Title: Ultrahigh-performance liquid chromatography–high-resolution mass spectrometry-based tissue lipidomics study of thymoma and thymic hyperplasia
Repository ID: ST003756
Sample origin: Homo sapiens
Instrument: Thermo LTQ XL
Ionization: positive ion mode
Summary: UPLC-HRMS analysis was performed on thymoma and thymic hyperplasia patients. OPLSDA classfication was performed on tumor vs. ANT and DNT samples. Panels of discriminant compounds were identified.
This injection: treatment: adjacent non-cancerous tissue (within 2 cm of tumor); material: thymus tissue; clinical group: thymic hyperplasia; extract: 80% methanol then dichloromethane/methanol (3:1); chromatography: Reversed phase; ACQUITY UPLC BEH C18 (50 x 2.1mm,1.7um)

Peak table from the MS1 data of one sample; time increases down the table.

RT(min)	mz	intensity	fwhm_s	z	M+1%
11.87	429.117	1.2e4	5	-	-
11.88	788.496	3.4e4	10	1	48
11.88	789.524	1.6e4	28	1	52
11.88	788.440	1.6e4	29	3	134
11.88	655.536	1.5e4	5	-	-
11.88	812.628	1.4e4	11	1	35
11.88	788.269	1.2e4	12	-	-
11.88	788.961	1.2e4	11	2	100
11.90	789.593	1.0e5	15	1	24
11.90	788.551	8.2e4	21	1	48
11.90	788.678	6.1e4	10	1	68
11.90	789.551	4.2e4	14	-	-
11.90	788.739	2.8e4	26	1	52
11.90	799.589	2.7e4	15	-	-
11.90	904.582	2.0e4	45	-	-
11.90	788.421	1.9e4	10	3	131
11.90	788.373	1.4e4	21	2	93
11.90	787.616	1.4e4	23	-	-
11.90	814.689	1.3e4	30	-	-
11.90	794.854	1.2e4	28	-	-
11.90	762.671	1.1e4	5	-	-
11.91	810.595	5.7e4	40	-	-
11.91	789.673	3.2e4	35	-	-
11.91	788.463	2.5e4	5	1	48
11.91	791.643	1.9e4	12	-	-
11.91	273.493	1.6e4	17	-	-
11.91	788.823	1.6e4	20	-	-
11.91	198.714	1.2e4	14	-	-
11.93	121.122	1.3e5	24	-	-
11.93	788.690	8.0e4	30	1	37
11.93	814.560	1.5e4	5	-	-
11.93	788.352	1.2e4	17	2	130
11.94	811.701	3.3e4	11	1	53
11.94	789.570	3.1e4	28	-	-
11.94	788.773	2.2e4	15	1	58
11.94	811.618	1.6e4	7	2	75
11.96	789.663	5.8e4	22	1	13
11.96	811.631	3.4e4	12	1	66
11.96	811.710	2.7e4	7	1	27
11.96	790.666	1.5e4	26	-	-
11.96	812.715	1.4e4	13	-	-
11.97	788.371	1.1e4	8	-	-
11.99	799.637	5.2e4	20	-	-
11.99	811.596	2.0e4	10	-	-
12.00	770.569	8.7e4	20	1	39
12.00	592.564	3.8e4	21	1	38
12.02	734.604	4.1e4	19	1	47
12.03	970.715	4.4e4	16	1	56
12.03	811.606	2.7e4	23	-	-
12.03	800.639	1.5e4	20	-	-
12.03	811.723	1.4e4	12	-	-
12.05	618.580	3.2e4	20	1	37
12.06	814.596	2.0e4	34	-	-
12.08	196.836	1.9e4	19	-	-
12.10	891.663	2.7e4	18	1	36
12.11	814.603	2.7e4	12	1	41
12.14	121.122	1.3e5	8	-	-
12.14	788.642	5.2e4	9	-	-
12.14	890.659	4.6e4	18	-	-
12.14	789.658	2.0e4	7	-	-
12.14	663.637	1.1e4	19	-	-
12.18	644.596	7.7e4	16	1	37
12.19	779.578	4.8e4	16	1	18
12.19	689.653	3.9e4	16	1	46
12.19	788.584	3.8e4	9	-	-
12.19	662.570	2.6e4	19	-	-
12.21	664.585	2.2e4	19	1	53
12.21	730.573	1.2e4	22	-	-
12.23	850.664	1.5e4	18	1	59
12.24	778.575	1.3e5	16	-	-
12.26	690.601	1.7e4	18	1	46
12.33	113.107	1.1e5	12	-	-
12.33	177.033	9.2e4	30	1	4
12.33	837.680	2.2e4	32	-	-
12.33	593.595	1.6e4	30	1	45
12.38	754.573	8.1e4	16	1	34
12.43	611.618	3.3e4	16	-	-
12.45	654.564	1.5e4	17	1	47
12.46	680.581	9.2e4	15	1	38
12.46	118.086	7.6e4	130	1	2
12.46	652.549	2.6e4	21	-	-
12.46	566.559	1.7e4	20	-	-
12.48	115.122	6.8e4	49	1	5
12.53	121.122	1.1e5	7	-	-
12.53	478.496	1.2e4	20	-	-
12.57	782.647	1.4e4	22	-	-
12.57	720.551	1.3e4	19	1	41
12.60	118.086	7.5e4	33	-	-
12.60	822.598	5.5e4	22	-	-
12.67	746.611	1.6e4	9	-	-
12.69	823.601	2.1e4	24	-	-
12.70	121.122	1.3e5	14	-	-
12.70	639.640	7.2e4	21	-	-
12.70	776.613	1.7e4	25	1	45
12.70	746.637	1.1e4	22	1	53
12.72	598.575	1.8e4	21	1	46
12.72	862.535	1.5e4	22	-	-
12.74	663.649	4.8e4	24	1	39
12.75	768.549	3.2e4	24	1	43
12.75	678.564	1.8e4	29	-	-
12.75	196.836	1.1e4	12	-	-
12.77	746.536	2.7e4	21	1	42
12.77	614.557	2.5e4	18	1	37
12.77	746.603	2.4e4	23	1	46
12.77	801.689	1.2e4	15	1	45
12.79	714.601	1.4e4	16	-	-
12.80	792.628	1.5e4	24	-	-
12.80	746.525	1.3e4	23	1	43
12.82	618.592	2.9e4	21	-	-
12.84	756.632	4.5e4	16	1	41
12.84	662.570	3.7e4	14	1	34
12.84	522.542	1.5e4	18	-	-
12.85	605.522	1.6e4	17	-	-
12.87	240.268	9.2e4	22	-	-
12.89	121.122	1.2e5	4	-	-
12.89	690.601	4.4e4	17	1	39
12.89	528.512	2.0e4	73	1	39
12.90	825.654	4.1e4	20	1	22
12.90	787.666	2.6e4	18	1	47
12.92	521.539	5.4e4	18	-	-
12.95	121.122	1.2e5	7	-	-
12.95	808.665	9.5e4	19	-	-
12.97	115.122	7.5e4	7	-	-
12.97	853.721	1.8e4	17	1	56
12.97	716.617	1.3e4	18	-	-
12.99	113.107	1.1e5	7	-	-
13.02	824.651	9.7e4	21	-	-
13.02	812.614	5.6e4	20	1	43
13.02	809.667	4.0e4	18	-	-
13.04	530.528	6.9e4	29	-	-
13.04	652.549	3.1e4	15	1	37
13.04	762.653	1.2e4	20	1	26
13.08	121.122	1.1e5	13	-	-
13.08	680.581	1.0e5	15	1	26
13.09	761.651	3.3e4	20	-	-
13.11	113.107	1.2e5	14	-	-
13.13	266.284	2.6e4	26	-	-
13.20	798.598	2.6e4	26	1	45
13.20	845.606	1.9e4	41	-	-
13.20	116.106	1.8e4	124	-	-
13.25	844.603	4.4e4	35	-	-
13.25	503.500	1.9e4	59	-	-
13.25	104.106	1.8e4	81	-	-
13.25	157.133	1.2e4	62	-	-
13.33	113.107	1.1e5	5	1	5
13.33	831.693	6.7e4	18	1	42
13.33	704.581	3.9e4	21	1	40
13.33	818.588	3.6e4	59	1	51
13.33	117.138	2.1e4	67	-	-
13.34	502.497	8.1e4	60	-	-
13.34	786.251	7.2e4	17	1	62
13.34	184.073	1.4e4	66	-	-
13.34	892.675	1.4e4	38	-	-
13.36	802.631	1.1e5	30	-	-
13.38	776.614	2.5e4	21	1	41
13.38	114.091	1.1e4	84	-	-
13.41	762.217	3.0e4	16	-	-
13.43	634.630	1.4e4	48	-	-
13.43	110.059	1.1e4	37	-	-
13.45	706.597	7.8e4	18	1	32
13.45	139.122	3.3e4	79	-	-
13.47	113.107	1.2e5	12	-	-
13.47	130.158	1.7e4	81	-	-
13.49	773.651	6.5e4	22	-	-
13.50	803.633	3.9e4	33	-	-
13.50	274.274	3.2e4	120	-	-
13.52	141.138	1.7e4	72	-	-
13.54	145.169	6.2e4	118	-	-
13.54	100.111	1.9e4	65	-	-
13.56	125.107	1.8e4	81	-	-
13.58	633.627	4.0e4	42	-	-
13.58	104.070	1.6e4	129	-	-
13.59	184.180	1.8e4	69	-	-
13.61	121.122	1.1e5	25	-	-
13.63	324.216	2.1e4	59	-	-
13.65	250.956	3.7e4	83	-	-
13.67	116.143	3.8e4	89	-	-
13.67	825.680	1.9e4	30	1	47
13.67	758.626	1.1e4	17	1	49
13.68	113.107	1.2e5	30	-	-
13.68	174.160	8.2e4	122	1	5
13.68	115.122	7.7e4	47	-	-
13.68	111.091	6.4e4	122	-	-
13.70	800.669	7.3e4	13	-	-
13.76	614.570	5.0e4	13	1	28
13.76	801.672	1.3e4	11	-	-
13.77	850.667	1.3e5	17	1	42
13.79	121.122	1.3e5	4	-	-
13.81	829.678	1.1e5	16	-	-
13.83	586.538	2.3e4	16	1	32
13.84	756.612	3.8e4	13	1	43
13.86	830.680	3.9e4	16	-	-
13.86	728.580	1.9e4	13	1	48
13.88	121.122	1.3e5	5	-	-
13.88	762.599	4.4e4	13	1	35
13.88	688.586	2.2e4	13	1	41
13.90	726.622	1.6e4	14	1	48
13.90	716.616	1.3e4	15	1	58
13.91	800.652	1.1e5	22	1	36
13.91	824.651	9.7e4	13	1	41
